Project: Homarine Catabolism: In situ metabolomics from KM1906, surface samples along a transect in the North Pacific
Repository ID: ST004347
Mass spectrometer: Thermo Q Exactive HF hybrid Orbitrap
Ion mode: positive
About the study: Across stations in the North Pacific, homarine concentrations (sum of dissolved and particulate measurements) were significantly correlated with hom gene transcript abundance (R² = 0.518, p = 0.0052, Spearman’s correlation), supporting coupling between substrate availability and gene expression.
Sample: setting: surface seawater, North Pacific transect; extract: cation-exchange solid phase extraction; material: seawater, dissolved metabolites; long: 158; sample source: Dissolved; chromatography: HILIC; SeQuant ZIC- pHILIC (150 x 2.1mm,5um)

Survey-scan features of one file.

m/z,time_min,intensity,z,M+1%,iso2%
87.092,3.52,2.6e5,-,-,-
150.113,3.52,9.4e4,-,-,-
140.034,3.54,8.5e4,-,-,-
75.056,3.59,9.8e4,-,-,-
141.114,3.59,8.3e4,-,-,-
62.061,3.60,2.4e5,-,-,-
100.076,3.70,2.7e5,-,-,-
116.071,3.71,1.9e6,-,-,-
98.061,3.71,1.1e5,-,-,-
173.071,3.73,7.7e4,-,-,-
75.101,3.74,2.2e5,-,-,-
117.074,3.76,1.0e5,-,-,-
62.061,3.77,2.6e5,-,-,-
121.040,3.77,2.3e5,-,-,-
139.050,3.79,1.8e5,-,-,-
161.005,3.80,9.8e4,-,-,-
125.043,3.93,2.0e5,1,8,-
118.123,3.93,9.7e4,-,-,-
110.061,3.96,1.1e5,-,-,-
124.040,4.01,2.9e6,-,-,-
141.114,4.01,7.9e4,-,-,-
87.092,4.11,2.2e5,-,-,-
87.092,4.27,2.2e5,-,-,-
89.108,4.35,1.8e5,-,-,-
75.101,4.38,2.2e5,-,-,-
84.064,4.38,1.7e5,-,-,-
112.062,4.38,7.9e4,-,-,-
383.154,4.46,1.5e5,-,-,-
125.071,4.47,1.9e5,-,-,-
190.050,4.55,1.1e5,1,18,-
75.101,4.57,2.0e5,-,-,-
85.052,4.67,4.2e5,-,-,-
75.101,4.72,2.0e5,-,-,-
163.050,4.72,1.2e5,-,-,-
114.111,4.78,1.4e5,-,-,-
62.061,4.81,3.2e5,-,-,-
89.108,4.81,1.8e5,-,-,-
96.045,4.84,5.9e6,1,5,-
141.047,4.86,7.6e4,-,-,-
62.061,4.91,2.9e5,-,-,-
87.092,4.97,2.2e5,-,-,-
131.118,5.03,1.9e5,1,9,-
114.067,5.05,9.9e4,-,-,-
107.967,5.15,2.1e5,-,-,-
143.084,5.20,1.0e5,-,-,-
257.153,5.26,8.8e4,-,-,-
112.062,5.29,1.6e5,-,-,-
87.092,5.31,2.3e5,-,-,-
241.155,5.34,8.0e4,1,15,-
265.004,5.36,3.0e5,-,-,-
136.994,5.36,1.3e5,-,-,-
277.200,5.39,1.5e5,-,-,-
338.342,5.40,6.6e5,1,28,-
239.139,5.40,4.5e5,1,16,-
154.119,5.40,8.9e4,-,-,-
107.967,5.42,2.6e5,-,-,-
97.085,5.42,2.6e5,-,-,-
292.015,5.42,9.6e4,-,-,-
313.144,5.42,9.5e4,-,-,-
115.123,5.43,4.0e5,-,-,-
100.076,5.45,2.5e5,-,-,-
136.051,5.46,9.6e4,-,-,-
98.091,5.46,7.7e4,-,-,-
520.356,5.49,1.3e5,-,-,-
135.097,5.53,1.0e5,-,-,-
81.045,5.54,9.6e4,-,-,-
141.114,5.56,9.7e4,-,-,-
107.967,5.57,2.0e5,-,-,-
83.061,5.59,3.7e6,-,-,-
341.104,5.59,6.0e5,-,-,-
98.091,5.59,9.8e4,-,-,-
135.097,5.60,1.3e5,-,-,-
130.159,5.63,3.1e5,-,-,-
97.085,5.65,3.6e5,-,-,-
199.127,5.65,1.6e5,-,-,-
138.055,5.66,2.1e5,-,-,-
95.025,5.66,1.4e5,-,-,-
141.074,5.69,5.1e7,1,5,2
142.080,5.69,1.6e7,1,8,1
97.085,5.69,3.6e5,-,-,-
181.102,5.69,2.7e5,-,-,-
131.118,5.69,1.8e5,-,-,-
140.068,5.71,2.1e5,-,-,-
207.124,5.79,3.0e5,-,-,-
61.040,5.85,8.5e5,-,-,-
116.107,5.89,2.7e5,-,-,-
118.123,5.89,8.1e4,-,-,-
96.081,5.96,4.3e5,-,-,-
276.196,6.06,7.7e5,-,-,-
96.045,6.06,1.8e5,-,-,-
336.326,6.06,1.1e5,-,-,-
161.096,6.06,8.8e4,-,-,-
274.274,6.06,8.6e4,1,16,-
163.050,6.11,8.2e4,-,-,-
128.131,6.14,8.5e4,-,-,-
174.137,6.16,1.7e5,1,10,-
87.092,6.21,2.0e5,-,-,-
115.123,6.27,3.8e5,-,-,-
72.082,6.28,5.3e5,-,-,-
70.066,6.28,3.9e5,-,-,-
